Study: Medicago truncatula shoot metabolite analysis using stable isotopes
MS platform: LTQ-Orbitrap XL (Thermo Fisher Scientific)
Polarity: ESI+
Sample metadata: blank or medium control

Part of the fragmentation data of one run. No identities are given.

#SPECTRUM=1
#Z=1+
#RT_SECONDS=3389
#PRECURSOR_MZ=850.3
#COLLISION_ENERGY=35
815.6/100 355.1/57 832.5/43
356.1/31 814.6/27 833.7/27
637.3/22 445.3/21 281.2/20
790.5/19 504.0/19 371.2/18
577.7/16 446.1/16

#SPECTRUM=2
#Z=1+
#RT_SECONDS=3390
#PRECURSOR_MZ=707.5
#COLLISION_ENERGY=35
377.3/100 689.6/76 653.5/44
671.4/36 688.7/27 691.6/26
687.6/24 375.3/15 690.7/13
560.5/10 505.4/9 379.2/9
232.3/8 559.4/8

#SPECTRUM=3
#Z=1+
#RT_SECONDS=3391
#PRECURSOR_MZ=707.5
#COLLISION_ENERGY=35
691.7/100 690.9/38 692.5/18
379.3/15 377.3/13 623.4/12
581.7/11 611.6/10 378.3/10
609.7/9 637.6/9 303.3/9
567.6/8 651.5/7

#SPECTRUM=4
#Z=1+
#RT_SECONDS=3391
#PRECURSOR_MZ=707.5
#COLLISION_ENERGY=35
377.3/100 689.5/43 691.7/42
690.6/36 378.4/20 572.6/7
663.2/5 319.5/5 479.8/5
379.4/5 519.1/4 593.6/4
577.6/4 587.7/4

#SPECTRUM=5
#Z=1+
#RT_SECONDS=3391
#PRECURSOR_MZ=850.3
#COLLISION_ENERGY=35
355.2/100 814.9/78 831.7/69
832.6/43 519.0/42 791.8/40
814.2/39 445.1/36 764.4/31
267.1/23 803.6/23 787.6/22
503.1/22 759.7/22

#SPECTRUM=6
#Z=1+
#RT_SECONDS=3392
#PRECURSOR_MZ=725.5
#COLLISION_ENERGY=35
707.6/100 706.6/45 627.5/22
613.6/21 567.5/19 637.6/17
597.6/13 581.5/13 623.6/12
455.4/12 539.5/12 553.5/11
595.5/11 625.6/11

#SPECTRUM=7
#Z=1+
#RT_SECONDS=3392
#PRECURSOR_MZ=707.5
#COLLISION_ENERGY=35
377.4/100 689.8/54 690.8/48
689.1/48 687.8/43 653.3/33
378.4/28 671.4/26 691.7/26
662.0/17 645.8/16 295.5/15
487.6/14 509.6/14

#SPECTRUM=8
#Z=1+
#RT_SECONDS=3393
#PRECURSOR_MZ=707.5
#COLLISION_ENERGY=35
691.6/100 379.4/18 690.7/16
377.3/13 692.7/12 378.3/12
623.5/9 567.6/7 637.6/7
609.6/7 303.3/6 611.6/6
595.5/6 651.5/6

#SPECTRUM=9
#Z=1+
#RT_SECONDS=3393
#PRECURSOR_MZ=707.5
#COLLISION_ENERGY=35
377.3/100 689.6/54 690.8/49
691.6/42 378.3/22 507.5/7
379.3/5 591.5/5 479.4/5
453.3/4 595.6/4 623.4/4
303.3/4 645.5/4

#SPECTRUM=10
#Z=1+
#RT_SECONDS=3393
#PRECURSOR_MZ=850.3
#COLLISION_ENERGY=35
814.7/100 355.1/61 281.2/33
831.6/29 445.0/21 832.2/17
781.7/17 805.8/16 429.1/16
833.2/15 803.6/14 371.1/13
576.7/13 503.0/12

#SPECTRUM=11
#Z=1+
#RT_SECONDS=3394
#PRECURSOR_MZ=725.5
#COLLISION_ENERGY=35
707.6/100 706.5/36 613.5/26
597.6/16 627.6/14 581.6/13
611.5/11 539.5/11 583.6/11
469.5/10 567.4/10 569.4/9
637.6/9 553.5/9

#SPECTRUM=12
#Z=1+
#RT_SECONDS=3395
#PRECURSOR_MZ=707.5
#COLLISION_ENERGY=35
377.3/100 689.5/80 688.3/31
653.6/27 687.3/27 378.4/26
690.5/25 671.1/24 661.6/23
691.7/22 609.6/20 672.2/13
662.6/12 646.6/10

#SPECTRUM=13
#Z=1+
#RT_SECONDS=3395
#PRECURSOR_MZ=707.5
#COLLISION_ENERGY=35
377.3/100 689.6/40 691.6/33
378.3/28 690.5/24 379.3/6
595.3/4 619.4/4 647.7/4
623.6/3 671.4/3 596.0/3
576.9/3 575.4/3

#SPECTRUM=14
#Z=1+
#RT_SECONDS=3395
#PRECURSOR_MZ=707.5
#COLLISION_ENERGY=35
691.7/100 690.9/25 379.4/17
597.7/12 378.3/11 377.4/9
611.4/8 692.7/8 303.3/7
567.6/7 595.4/6 481.6/6
649.3/6 651.4/6

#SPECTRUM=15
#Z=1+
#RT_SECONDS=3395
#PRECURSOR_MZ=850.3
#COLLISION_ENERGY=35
355.2/100 814.7/100 831.6/90
832.6/45 789.6/43 445.1/43
281.2/39 371.2/38 341.2/27
493.5/21 518.9/21 325.2/20
649.2/18 787.5/18

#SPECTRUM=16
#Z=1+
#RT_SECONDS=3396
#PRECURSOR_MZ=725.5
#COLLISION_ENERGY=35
707.7/100 706.8/64 613.7/28
627.5/22 637.6/19 567.6/18
597.6/17 581.5/17 612.7/17
553.5/16 583.6/13 639.6/13
595.4/12 455.4/11

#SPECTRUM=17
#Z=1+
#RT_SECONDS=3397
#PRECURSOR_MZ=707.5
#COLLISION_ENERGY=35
377.4/100 689.6/46 671.1/27
378.3/22 653.5/22 690.5/20
687.6/19 691.6/16 643.3/15
575.5/13 661.9/12 646.5/11
645.2/10 647.7/10

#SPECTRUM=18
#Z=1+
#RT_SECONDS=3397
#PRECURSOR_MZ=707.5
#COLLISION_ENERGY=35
691.7/100 690.9/22 378.4/15
609.4/13 637.6/13 377.3/13
692.7/10 379.5/9 611.4/8
623.6/7 597.7/7 581.4/7
651.6/6 567.5/5

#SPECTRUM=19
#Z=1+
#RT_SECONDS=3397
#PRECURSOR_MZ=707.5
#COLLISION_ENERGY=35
377.3/100 689.7/50 691.6/46
690.6/27 378.4/22 379.4/9
623.6/7 595.5/7 610.5/6
663.3/6 649.2/5 503.5/5
662.6/4 647.5/4

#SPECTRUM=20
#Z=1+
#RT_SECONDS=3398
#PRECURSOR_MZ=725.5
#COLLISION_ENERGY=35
707.6/100 706.6/39 613.6/21
553.6/15 637.6/15 627.5/13
469.4/13 595.5/13 623.5/12
597.6/12 611.5/11 583.6/11
581.5/11 625.6/10

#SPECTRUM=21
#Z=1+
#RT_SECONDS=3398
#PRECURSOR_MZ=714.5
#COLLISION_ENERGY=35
696.8/100 695.6/95 697.5/81
599.6/66 669.6/22 698.5/22
655.0/15 651.7/13 625.8/13
459.4/13 655.9/13 629.6/11
650.8/9 573.5/8

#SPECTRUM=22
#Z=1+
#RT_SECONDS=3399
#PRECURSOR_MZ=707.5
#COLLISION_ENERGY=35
377.3/100 689.5/86 690.6/44
687.6/29 378.4/27 688.5/23
691.6/19 671.6/17 647.5/16
653.1/16 577.5/13 574.9/12
654.7/12 670.3/11

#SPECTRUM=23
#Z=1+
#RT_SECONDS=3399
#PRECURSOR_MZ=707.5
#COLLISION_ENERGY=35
377.3/100 689.7/52 691.6/50
378.4/37 690.7/35 379.5/8
647.1/6 595.7/6 623.1/5
663.6/5 615.0/4 645.5/4
609.6/4 574.8/4

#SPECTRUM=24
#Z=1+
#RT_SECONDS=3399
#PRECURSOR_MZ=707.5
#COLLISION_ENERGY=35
691.6/100 690.7/19 378.3/15
379.4/14 377.2/14 637.7/13
692.7/11 609.5/10 651.4/9
611.6/8 567.6/7 595.6/7
597.5/7 303.3/6

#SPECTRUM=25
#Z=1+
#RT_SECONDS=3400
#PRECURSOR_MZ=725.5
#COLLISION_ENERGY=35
707.6/100 706.8/48 613.6/34
595.6/16 637.6/16 469.4/15
623.4/15 455.4/14 539.5/14
597.5/14 627.7/14 583.5/13
611.5/13 567.5/12

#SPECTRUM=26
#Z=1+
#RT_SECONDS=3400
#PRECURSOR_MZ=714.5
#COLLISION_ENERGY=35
696.9/100 695.7/58 697.6/53
599.7/36 655.7/14 651.7/12
698.6/11 625.5/10 599.0/8
656.7/8 667.6/8 459.2/7
317.4/6 629.5/6

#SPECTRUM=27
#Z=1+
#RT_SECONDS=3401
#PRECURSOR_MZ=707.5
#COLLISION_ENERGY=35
377.2/100 689.6/81 378.2/46
691.4/37 690.6/33 688.6/32
687.6/31 653.4/28 449.4/28
533.5/23 505.6/23 617.5/22
661.5/22 649.4/21

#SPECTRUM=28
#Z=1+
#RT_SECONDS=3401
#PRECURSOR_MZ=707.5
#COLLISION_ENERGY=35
691.6/100 690.6/20 379.4/19
637.5/15 611.5/13 692.6/12
597.4/12 377.3/11 378.3/11
303.4/8 609.5/7 567.6/7
595.6/7 623.6/7

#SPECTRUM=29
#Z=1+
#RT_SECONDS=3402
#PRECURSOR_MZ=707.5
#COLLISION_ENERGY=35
377.4/100 689.6/56 691.7/54
690.6/40 378.4/18 623.5/8
595.5/7 662.1/6 647.8/5
663.0/5 581.5/4 663.8/4
681.3/3 479.6/3

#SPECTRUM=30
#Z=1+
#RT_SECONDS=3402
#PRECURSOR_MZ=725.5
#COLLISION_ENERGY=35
707.5/100 706.5/37 613.6/25
637.6/20 627.7/18 469.3/16
623.4/15 611.5/15 581.5/13
625.5/13 539.5/12 597.6/12
567.5/11 553.4/11

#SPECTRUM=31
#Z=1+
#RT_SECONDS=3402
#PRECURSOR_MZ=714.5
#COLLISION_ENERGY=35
697.5/100 696.7/70 695.6/64
599.7/41 655.4/11 669.7/9
653.5/9 573.6/8 602.4/7
598.8/6 656.6/6 678.6/5
616.7/5 469.4/5

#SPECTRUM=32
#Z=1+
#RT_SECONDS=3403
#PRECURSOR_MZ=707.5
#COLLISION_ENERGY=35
377.4/100 689.5/77 671.0/27
688.5/26 691.6/23 645.5/22
690.7/22 378.2/19 687.7/18
653.6/14 595.5/14 609.5/14
607.1/13 652.7/12

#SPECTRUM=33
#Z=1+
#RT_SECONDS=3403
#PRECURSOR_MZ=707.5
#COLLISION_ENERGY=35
691.6/100 690.7/24 692.7/16
377.3/16 611.6/14 379.4/14
378.5/11 609.6/10 595.6/9
567.5/8 303.3/8 637.7/7
623.5/7 597.6/7

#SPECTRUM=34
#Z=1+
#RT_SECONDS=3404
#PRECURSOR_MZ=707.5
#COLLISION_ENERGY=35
377.3/100 689.5/45 691.7/43
690.6/41 378.4/35 379.4/9
463.4/8 507.9/5 663.4/5
533.5/4 630.8/4 453.5/4
454.5/4 595.4/4

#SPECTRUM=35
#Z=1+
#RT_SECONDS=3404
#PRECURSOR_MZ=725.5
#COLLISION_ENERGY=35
707.6/100 706.7/47 613.6/18
553.5/18 623.5/17 637.5/16
583.5/14 627.7/13 581.5/13
539.5/13 469.3/12 511.4/12
567.5/12 625.6/11

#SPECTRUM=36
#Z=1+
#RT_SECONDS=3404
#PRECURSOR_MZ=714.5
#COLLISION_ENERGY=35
697.5/100 695.6/80 696.8/61
599.6/48 698.5/15 656.8/12
653.8/12 655.8/11 625.6/11
669.7/10 330.8/8 651.6/8
505.4/8 573.7/8

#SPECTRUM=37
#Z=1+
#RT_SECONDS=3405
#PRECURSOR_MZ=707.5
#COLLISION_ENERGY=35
377.4/100 689.5/50 687.6/36
690.6/27 691.5/20 661.6/18
378.4/15 319.4/14 663.6/14
575.6/14 688.5/13 653.5/13
634.1/12 559.4/11

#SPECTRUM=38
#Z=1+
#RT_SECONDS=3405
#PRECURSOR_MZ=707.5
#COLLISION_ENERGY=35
691.6/100 690.7/21 379.3/15
378.3/15 611.7/14 377.2/13
692.6/12 609.4/12 597.7/11
637.4/11 651.6/10 567.5/9
303.4/8 595.4/7

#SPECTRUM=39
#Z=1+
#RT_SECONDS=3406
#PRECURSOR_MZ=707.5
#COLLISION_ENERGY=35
377.3/100 691.7/59 689.6/36
690.6/28 378.3/24 379.4/9
692.6/8 623.5/8 596.6/7
507.4/6 479.6/5 663.6/5
595.6/4 391.0/4

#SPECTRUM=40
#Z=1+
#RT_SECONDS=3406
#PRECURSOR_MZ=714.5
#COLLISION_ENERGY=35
697.3/100 695.7/58 599.4/50
696.6/40 459.4/16 698.2/13
654.7/12 669.5/11 573.5/11
616.5/9 656.6/9 447.1/8
671.5/8 545.9/8

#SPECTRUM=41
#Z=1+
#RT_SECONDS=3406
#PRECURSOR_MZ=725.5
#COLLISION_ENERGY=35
707.6/100 706.7/49 627.5/26
637.5/21 613.6/15 581.5/15
623.6/14 553.5/13 595.6/12
469.5/12 625.6/12 611.5/12
567.6/11 609.4/11

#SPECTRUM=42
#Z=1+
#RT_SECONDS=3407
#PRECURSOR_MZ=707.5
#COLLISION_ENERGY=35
377.3/100 689.6/61 688.6/32
690.9/31 687.7/26 653.6/21
375.4/18 647.5/18 577.6/18
645.6/14 507.6/14 679.4/14
671.3/13 670.6/13

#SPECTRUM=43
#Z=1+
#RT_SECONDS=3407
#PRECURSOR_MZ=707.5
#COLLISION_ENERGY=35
691.6/100 637.6/23 690.7/20
379.3/18 611.6/17 378.4/17
692.6/15 377.4/14 567.4/13
651.6/11 581.6/10 609.5/8
623.1/6 597.6/6

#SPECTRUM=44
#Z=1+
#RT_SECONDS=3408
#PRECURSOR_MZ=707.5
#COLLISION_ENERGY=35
377.4/100 689.5/61 691.7/54
690.5/39 378.4/21 661.4/11
461.7/8 663.4/7 648.4/7
664.6/7 562.9/7 439.4/6
301.4/5 596.4/5

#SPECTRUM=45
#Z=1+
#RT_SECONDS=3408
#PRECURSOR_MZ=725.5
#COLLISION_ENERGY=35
707.6/100 706.5/37 627.7/18
613.7/14 595.6/12 553.4/12
581.6/12 539.5/12 612.9/11
639.5/11 583.5/10 455.4/10
625.6/10 637.6/10

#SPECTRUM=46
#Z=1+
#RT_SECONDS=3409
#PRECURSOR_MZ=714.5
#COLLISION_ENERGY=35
696.7/100 697.4/96 695.7/83
599.6/35 626.0/19 573.7/14
653.9/13 459.4/12 679.4/12
698.6/12 654.8/8 655.7/8
543.7/7 460.4/7

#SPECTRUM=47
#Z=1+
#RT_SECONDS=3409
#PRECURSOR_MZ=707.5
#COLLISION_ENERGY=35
377.3/100 689.7/71 690.5/30
687.6/29 688.7/27 661.5/22
653.4/18 378.4/17 671.3/16
647.6/16 691.6/15 673.4/12
608.3/11 375.3/10

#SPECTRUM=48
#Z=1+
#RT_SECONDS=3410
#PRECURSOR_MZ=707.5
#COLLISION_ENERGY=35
691.6/100 690.7/16 378.3/14
379.4/14 303.3/12 637.5/11
692.6/11 377.4/10 567.5/9
609.5/8 651.6/8 611.6/7
595.3/6 597.6/6

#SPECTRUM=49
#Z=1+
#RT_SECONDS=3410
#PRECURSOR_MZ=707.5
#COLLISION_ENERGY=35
377.3/100 691.7/48 689.6/39
690.6/26 378.3/20 623.4/7
379.1/7 595.5/6 645.5/6
465.5/4 610.4/4 596.5/4
453.4/4 429.3/4

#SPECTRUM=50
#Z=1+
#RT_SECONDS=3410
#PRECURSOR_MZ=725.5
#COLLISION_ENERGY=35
707.6/100 706.6/35 613.7/25
627.7/17 581.4/15 612.6/13
637.5/13 623.6/13 553.5/12
583.5/11 567.5/11 469.4/11
595.5/11 625.6/9

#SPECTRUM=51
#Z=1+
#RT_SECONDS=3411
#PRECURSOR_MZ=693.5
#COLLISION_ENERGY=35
595.6/100 675.6/90 437.3/83
363.4/58 674.5/49 571.5/46
573.5/43 633.6/39 563.3/34
647.6/31 657.6/30 465.6/28
572.6/27 505.2/24

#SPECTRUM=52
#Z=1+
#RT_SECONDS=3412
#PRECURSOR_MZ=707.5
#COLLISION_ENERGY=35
377.3/100 689.7/54 687.7/40
690.6/39 689.0/32 653.4/31
661.3/25 378.5/24 691.6/23
671.3/19 617.4/15 631.4/14
477.5/13 623.3/13

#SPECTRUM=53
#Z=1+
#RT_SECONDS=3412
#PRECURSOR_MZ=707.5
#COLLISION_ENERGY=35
691.6/100 377.4/19 692.7/17
637.5/15 690.6/15 378.4/14
379.3/12 623.5/10 567.6/9
303.5/8 611.4/7 609.5/7
595.5/5 597.5/5

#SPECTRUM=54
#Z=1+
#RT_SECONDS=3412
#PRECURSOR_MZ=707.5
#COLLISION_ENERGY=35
377.3/100 689.7/70 690.9/31
378.4/29 691.8/23 634.3/12
623.6/11 507.7/8 451.3/6
479.6/6 379.4/6 595.6/5
663.3/5 565.7/5

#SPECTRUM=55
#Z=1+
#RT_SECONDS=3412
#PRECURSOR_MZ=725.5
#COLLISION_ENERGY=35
707.6/100 706.7/35 553.5/18
613.6/18 627.7/16 583.5/15
567.5/14 611.6/13 597.5/13
581.5/13 612.6/12 595.5/11
637.5/11 469.5/11

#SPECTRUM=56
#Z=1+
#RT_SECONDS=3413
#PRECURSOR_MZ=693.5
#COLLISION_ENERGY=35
595.6/100 437.3/88 675.6/72
573.4/43 674.7/37 363.3/29
633.7/29 505.6/25 465.5/25
661.6/24 619.5/24 563.3/23
632.8/23 635.5/18

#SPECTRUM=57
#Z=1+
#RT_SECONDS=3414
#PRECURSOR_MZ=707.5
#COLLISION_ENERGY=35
377.4/100 689.6/52 687.5/21
690.6/19 671.5/18 378.4/18
673.2/14 647.7/14 661.2/13
631.3/13 519.5/11 503.5/9
645.5/9 688.5/9

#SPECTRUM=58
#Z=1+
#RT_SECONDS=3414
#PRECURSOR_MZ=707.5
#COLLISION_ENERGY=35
691.6/100 690.9/29 379.4/15
637.6/14 378.3/13 595.5/12
609.5/11 567.5/10 377.3/10
692.7/10 303.3/9 611.6/8
623.4/7 651.4/7

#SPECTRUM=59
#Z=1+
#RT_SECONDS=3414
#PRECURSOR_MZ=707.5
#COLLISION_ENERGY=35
377.3/100 689.5/62 691.6/50
690.7/40 378.3/23 301.4/10
663.6/10 379.3/8 661.5/8
634.3/7 623.0/7 662.6/6
607.5/6 596.5/6

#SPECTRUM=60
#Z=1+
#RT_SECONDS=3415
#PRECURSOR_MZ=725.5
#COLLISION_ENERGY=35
707.6/100 706.5/42 613.6/21
637.5/17 627.6/16 581.6/14
612.7/14 625.5/13 611.6/13
539.5/13 583.5/13 525.4/12
553.5/12 609.5/12

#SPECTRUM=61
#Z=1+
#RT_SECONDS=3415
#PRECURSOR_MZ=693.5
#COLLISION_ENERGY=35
595.6/100 437.3/78 675.6/53
573.3/47 571.6/31 465.4/26
363.3/22 463.6/22 633.7/20
619.4/19 415.4/16 505.3/15
381.3/15 403.5/14

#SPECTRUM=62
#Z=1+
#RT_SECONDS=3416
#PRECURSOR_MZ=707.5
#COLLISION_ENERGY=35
660.7/100 689.5/79 609.6/74
688.5/68 377.3/62 661.6/60
638.9/59 640.0/46 659.7/44
570.7/42 571.9/41 687.4/34
591.5/32 595.7/30

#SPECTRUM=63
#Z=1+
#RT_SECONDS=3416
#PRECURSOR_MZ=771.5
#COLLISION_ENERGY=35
634.7/100 702.6/90 577.6/78
599.6/36 498.9/23 566.7/21
753.6/17 673.5/16 554.7/12
437.3/12 489.4/11 491.5/10
725.2/9 461.4/9

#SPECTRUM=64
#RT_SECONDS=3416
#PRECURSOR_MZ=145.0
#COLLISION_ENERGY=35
103.9/100

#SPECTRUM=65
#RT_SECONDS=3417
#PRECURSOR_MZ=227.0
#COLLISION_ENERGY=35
158.9/100 205.9/12 91.0/11
214.9/10 186.1/9 209.1/8
155.0/6 185.0/5 206.6/3
217.5/3 226.6/3 227.3/3

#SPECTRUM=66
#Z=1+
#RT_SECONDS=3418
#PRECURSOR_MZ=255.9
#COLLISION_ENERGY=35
215.0/100 232.7/4

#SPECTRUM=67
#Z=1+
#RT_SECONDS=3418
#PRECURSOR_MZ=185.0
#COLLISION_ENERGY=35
143.9/100 141.0/89 140.1/5
176.2/5 161.9/4 185.2/3

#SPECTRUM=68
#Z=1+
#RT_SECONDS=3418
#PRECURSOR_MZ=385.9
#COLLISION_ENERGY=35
344.9/100 362.4/38 364.6/21
363.4/19 376.2/17 350.4/14
377.1/11 357.2/10 319.4/10
336.5/9 317.3/9 367.3/7
372.1/7 339.2/6

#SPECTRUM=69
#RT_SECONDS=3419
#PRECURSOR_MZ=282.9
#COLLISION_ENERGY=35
242.0/100 134.1/73 265.3/48
214.9/43 211.2/36 262.3/34
247.3/28 241.1/26 271.3/25
264.5/21 266.2/19 259.8/16
273.8/15 240.1/14

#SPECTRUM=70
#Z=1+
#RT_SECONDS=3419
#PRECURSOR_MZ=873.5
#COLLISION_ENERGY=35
319.2/100 543.4/57 455.4/57
729.4/45 375.4/32 519.3/32
593.4/31 561.3/24 431.3/24
611.3/23 827.4/21 855.4/20
617.3/19 635.4/17

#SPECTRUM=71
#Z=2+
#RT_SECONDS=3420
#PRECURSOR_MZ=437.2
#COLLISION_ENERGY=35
299.0/100 575.6/74 413.7/70
316.9/28 281.1/23 575.0/13
295.0/10 414.5/9 611.3/7
309.2/4 409.4/4 427.4/4
777.4/4 340.0/3

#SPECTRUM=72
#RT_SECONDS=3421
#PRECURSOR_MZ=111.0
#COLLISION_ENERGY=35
90.4/100 99.4/61 111.0/3

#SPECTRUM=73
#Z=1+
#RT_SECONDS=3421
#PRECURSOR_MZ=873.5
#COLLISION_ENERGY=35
319.4/100 455.4/63 729.4/57
543.4/50 855.5/34 593.3/28
561.3/26 519.3/25 635.3/24
375.5/21 431.4/21 827.2/20
611.3/19 313.4/19
